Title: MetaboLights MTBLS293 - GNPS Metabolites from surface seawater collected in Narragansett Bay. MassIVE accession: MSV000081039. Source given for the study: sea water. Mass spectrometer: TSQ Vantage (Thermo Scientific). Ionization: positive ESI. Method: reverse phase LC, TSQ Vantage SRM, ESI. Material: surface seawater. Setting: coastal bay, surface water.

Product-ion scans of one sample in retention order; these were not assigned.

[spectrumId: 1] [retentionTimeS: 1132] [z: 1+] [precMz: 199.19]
| mass/charge | norm. int. |
| --- | --- |
| 157.94 | 1000 |
| 199.17 | 973 |
| 181.03 | 275 |
| 82.89 | 148 |
| 97.04 | 144 |
| 122.04 | 121 |
| 156.91 | 101 |
| 81.00 | 99 |
| 97.97 | 88 |
| 162.99 | 87 |
//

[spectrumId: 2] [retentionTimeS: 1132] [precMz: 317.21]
| mass/charge | norm. int. |
| --- | --- |
| 299.12 | 1000 |
| 263.25 | 231 |
| 281.10 | 200 |
| 271.29 | 126 |
| 317.24 | 102 |
| 229.14 | 79 |
| 118.87 | 68 |
| 211.13 | 62 |
| 121.18 | 61 |
| 272.15 | 61 |
//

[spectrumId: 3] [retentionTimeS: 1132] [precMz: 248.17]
| mass/charge | norm. int. |
| --- | --- |
| 230.09 | 1000 |
| 212.09 | 873 |
| 145.02 | 292 |
| 202.03 | 257 |
| 146.06 | 245 |
| 248.25 | 202 |
| 211.09 | 130 |
| 147.94 | 95 |
| 174.16 | 87 |
| 144.14 | 78 |
//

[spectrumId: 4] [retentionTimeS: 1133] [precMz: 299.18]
| mass/charge | norm. int. |
| --- | --- |
| 299.22 | 1000 |
| 281.23 | 770 |
| 263.25 | 262 |
| 253.26 | 205 |
| 239.07 | 157 |
| 225.00 | 131 |
| 199.22 | 89 |
| 171.10 | 71 |
| 282.24 | 61 |
| 185.14 | 54 |
//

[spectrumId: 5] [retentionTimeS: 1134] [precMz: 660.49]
| mass/charge | norm. int. |
| --- | --- |
| 643.28 | 1000 |
| 642.46 | 304 |
| 578.23 | 264 |
| 598.95 | 175 |
| 565.09 | 133 |
| 456.14 | 125 |
| 561.99 | 115 |
| 548.98 | 97 |
| 552.01 | 91 |
| 660.62 | 91 |
//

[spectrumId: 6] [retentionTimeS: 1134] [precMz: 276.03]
| mass/charge | norm. int. |
| --- | --- |
| 234.91 | 1000 |
| 216.06 | 912 |
| 215.18 | 665 |
| 257.26 | 510 |
| 255.48 | 387 |
| 258.29 | 298 |
| 141.10 | 290 |
| 276.35 | 240 |
| 238.98 | 228 |
| 240.67 | 201 |
//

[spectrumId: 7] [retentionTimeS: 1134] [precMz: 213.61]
| mass/charge | norm. int. |
| --- | --- |
| 195.15 | 1000 |
| 184.94 | 468 |
| 166.98 | 341 |
| 169.09 | 266 |
| 157.15 | 214 |
| 214.00 | 149 |
| 196.02 | 135 |
| 171.09 | 131 |
| 87.84 | 117 |
| 94.06 | 101 |
//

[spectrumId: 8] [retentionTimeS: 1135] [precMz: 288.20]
| mass/charge | norm. int. |
| --- | --- |
| 247.09 | 1000 |
| 270.21 | 679 |
| 288.27 | 451 |
| 271.16 | 349 |
| 243.01 | 271 |
| 232.11 | 190 |
| 187.29 | 169 |
| 229.05 | 167 |
| 211.19 | 164 |
| 201.99 | 158 |
//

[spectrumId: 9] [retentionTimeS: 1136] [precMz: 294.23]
| mass/charge | norm. int. |
| --- | --- |
| 276.99 | 1000 |
| 276.13 | 204 |
| 294.32 | 147 |
| 253.06 | 72 |
| 285.57 | 46 |
| 264.28 | 34 |
| 223.43 | 29 |
| 160.05 | 22 |
| 251.08 | 19 |
| 217.34 | 18 |
//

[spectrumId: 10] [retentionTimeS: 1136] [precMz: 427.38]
| mass/charge | norm. int. |
| --- | --- |
| 268.95 | 1000 |
| 286.86 | 577 |
| 128.80 | 195 |
| 353.35 | 96 |
| 409.22 | 82 |
| 391.19 | 80 |
| 237.28 | 62 |
| 381.06 | 56 |
| 287.55 | 54 |
| 315.13 | 53 |
//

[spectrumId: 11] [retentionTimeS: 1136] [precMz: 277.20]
| mass/charge | norm. int. |
| --- | --- |
| 171.02 | 1000 |
| 235.11 | 606 |
| 259.18 | 141 |
| 245.15 | 71 |
| 123.22 | 60 |
| 177.06 | 50 |
| 217.04 | 45 |
| 132.98 | 44 |
| 267.60 | 44 |
| 202.93 | 32 |
//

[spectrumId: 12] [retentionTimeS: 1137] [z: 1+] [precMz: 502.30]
| mass/charge | norm. int. |
| --- | --- |
| 323.11 | 1000 |
| 466.96 | 455 |
| 484.23 | 444 |
| 484.84 | 380 |
| 231.16 | 261 |
| 456.03 | 118 |
| 213.21 | 104 |
| 470.70 | 97 |
| 444.96 | 58 |
| 304.95 | 54 |
//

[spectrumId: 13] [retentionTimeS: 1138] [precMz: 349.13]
| mass/charge | norm. int. |
| --- | --- |
| 303.07 | 1000 |
| 331.29 | 682 |
| 317.30 | 341 |
| 313.28 | 258 |
| 299.08 | 249 |
| 349.33 | 138 |
| 257.12 | 84 |
| 281.40 | 83 |
| 291.08 | 75 |
| 289.10 | 75 |
//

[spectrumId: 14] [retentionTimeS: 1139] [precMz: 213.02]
| mass/charge | norm. int. |
| --- | --- |
| 195.04 | 1000 |
| 166.95 | 669 |
| 185.06 | 639 |
| 169.07 | 596 |
| 170.98 | 395 |
| 213.21 | 210 |
| 118.95 | 147 |
| 129.19 | 135 |
| 88.04 | 107 |
| 156.91 | 85 |
//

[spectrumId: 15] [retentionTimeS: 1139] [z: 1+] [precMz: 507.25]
| mass/charge | norm. int. |
| --- | --- |
| 460.68 | 1000 |
| 366.45 | 815 |
| 259.07 | 574 |
| 345.10 | 531 |
| 471.23 | 446 |
| 489.59 | 420 |
| 431.49 | 409 |
| 488.89 | 324 |
| 243.25 | 289 |
| 372.77 | 272 |
//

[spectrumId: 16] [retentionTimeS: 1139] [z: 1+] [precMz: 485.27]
| mass/charge | norm. int. |
| --- | --- |
| 467.40 | 1000 |
| 461.32 | 683 |
| 389.54 | 513 |
| 446.73 | 376 |
| 449.29 | 359 |
| 415.28 | 324 |
| 453.25 | 282 |
| 340.85 | 258 |
| 337.34 | 255 |
| 295.19 | 190 |
//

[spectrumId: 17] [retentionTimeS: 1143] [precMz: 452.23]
| mass/charge | norm. int. |
| --- | --- |
| 306.98 | 1000 |
| 428.49 | 874 |
| 354.30 | 729 |
| 229.11 | 641 |
| 270.40 | 544 |
| 421.03 | 501 |
| 230.23 | 479 |
| 417.02 | 476 |
| 219.22 | 437 |
| 253.84 | 428 |
//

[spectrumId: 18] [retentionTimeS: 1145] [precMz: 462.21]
| mass/charge | norm. int. |
| --- | --- |
| 350.93 | 1000 |
| 416.15 | 490 |
| 444.07 | 433 |
| 443.07 | 426 |
| 307.27 | 312 |
| 148.98 | 306 |
| 312.33 | 286 |
| 415.41 | 270 |
| 399.55 | 268 |
| 453.87 | 260 |
//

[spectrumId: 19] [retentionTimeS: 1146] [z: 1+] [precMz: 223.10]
| mass/charge | norm. int. |
| --- | --- |
| 178.96 | 1000 |
| 177.98 | 316 |
| 176.91 | 204 |
| 100.06 | 27 |
//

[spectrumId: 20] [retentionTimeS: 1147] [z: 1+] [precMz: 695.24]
| mass/charge | norm. int. |
| --- | --- |
| 473.04 | 1000 |
| 597.14 | 852 |
| 594.97 | 324 |
| 497.15 | 185 |
| 676.98 | 141 |
| 375.21 | 104 |
| 615.05 | 38 |
| 613.55 | 24 |
| 455.17 | 23 |
| 449.19 | 19 |
//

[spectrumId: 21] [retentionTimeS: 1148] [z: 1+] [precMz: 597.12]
| mass/charge | norm. int. |
| --- | --- |
| 374.95 | 1000 |
| 280.99 | 402 |
| 502.94 | 137 |
| 392.55 | 77 |
| 374.36 | 55 |
| 373.22 | 29 |
| 551.22 | 24 |
| 391.84 | 23 |
| 579.17 | 22 |
| 415.34 | 16 |
//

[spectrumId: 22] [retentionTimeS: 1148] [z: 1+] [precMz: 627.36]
| mass/charge | norm. int. |
| --- | --- |
| 580.75 | 1000 |
| 302.94 | 721 |
| 609.16 | 651 |
| 404.99 | 615 |
| 405.55 | 337 |
| 449.09 | 217 |
| 546.88 | 212 |
| 516.05 | 195 |
| 626.97 | 192 |
| 349.12 | 135 |
//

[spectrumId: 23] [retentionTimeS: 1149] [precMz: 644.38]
| mass/charge | norm. int. |
| --- | --- |
| 302.96 | 1000 |
| 609.21 | 422 |
| 631.21 | 406 |
| 464.36 | 396 |
| 532.99 | 301 |
| 447.20 | 262 |
| 285.26 | 197 |
| 373.29 | 162 |
| 626.29 | 150 |
| 598.25 | 140 |
//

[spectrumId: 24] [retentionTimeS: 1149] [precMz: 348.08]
| mass/charge | norm. int. |
| --- | --- |
| 307.04 | 1000 |
| 329.19 | 230 |
| 348.11 | 202 |
| 330.28 | 163 |
| 242.05 | 158 |
| 254.82 | 91 |
| 331.03 | 80 |
| 223.27 | 73 |
| 199.25 | 67 |
| 339.40 | 65 |
//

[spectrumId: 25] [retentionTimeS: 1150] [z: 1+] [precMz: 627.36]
| mass/charge | norm. int. |
| --- | --- |
| 610.23 | 1000 |
| 611.20 | 919 |
| 406.98 | 491 |
| 329.22 | 446 |
| 285.25 | 439 |
| 492.05 | 426 |
| 545.31 | 405 |
| 452.34 | 377 |
| 405.18 | 370 |
| 406.09 | 360 |
//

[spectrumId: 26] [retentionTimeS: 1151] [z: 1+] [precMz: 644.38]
| mass/charge | norm. int. |
| --- | --- |
| 627.81 | 1000 |
| 599.14 | 846 |
| 465.89 | 662 |
| 613.23 | 464 |
| 628.42 | 446 |
| 423.07 | 433 |
| 353.04 | 423 |
| 602.40 | 407 |
| 302.88 | 283 |
| 581.28 | 282 |
//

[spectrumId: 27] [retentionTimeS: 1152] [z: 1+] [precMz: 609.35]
| mass/charge | norm. int. |
| --- | --- |
| 285.23 | 1000 |
| 429.18 | 860 |
| 411.25 | 162 |
| 447.07 | 107 |
| 572.85 | 92 |
| 200.98 | 64 |
| 381.17 | 59 |
| 313.22 | 52 |
| 445.75 | 49 |
| 590.86 | 43 |
//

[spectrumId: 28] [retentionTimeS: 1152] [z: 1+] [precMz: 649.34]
| mass/charge | norm. int. |
| --- | --- |
| 487.27 | 1000 |
| 488.24 | 701 |
| 365.12 | 56 |
| 366.07 | 53 |
| 421.10 | 43 |
| 347.08 | 32 |
| 631.57 | 18 |
| 444.12 | 15 |
| 342.29 | 14 |
| 428.11 | 14 |
//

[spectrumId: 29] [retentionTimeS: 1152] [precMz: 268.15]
| mass/charge | norm. int. |
| --- | --- |
| 222.90 | 1000 |
| 250.03 | 145 |
| 268.25 | 112 |
| 224.88 | 65 |
| 212.09 | 57 |
| 231.10 | 48 |
| 211.07 | 34 |
| 227.06 | 25 |
| 251.11 | 24 |
| 222.28 | 22 |
//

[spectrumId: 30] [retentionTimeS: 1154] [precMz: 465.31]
| mass/charge | norm. int. |
| --- | --- |
| 447.13 | 1000 |
| 433.29 | 427 |
| 267.67 | 399 |
| 285.35 | 385 |
| 304.68 | 384 |
| 421.58 | 340 |
| 403.34 | 326 |
| 435.10 | 282 |
| 348.33 | 275 |
| 244.94 | 258 |
//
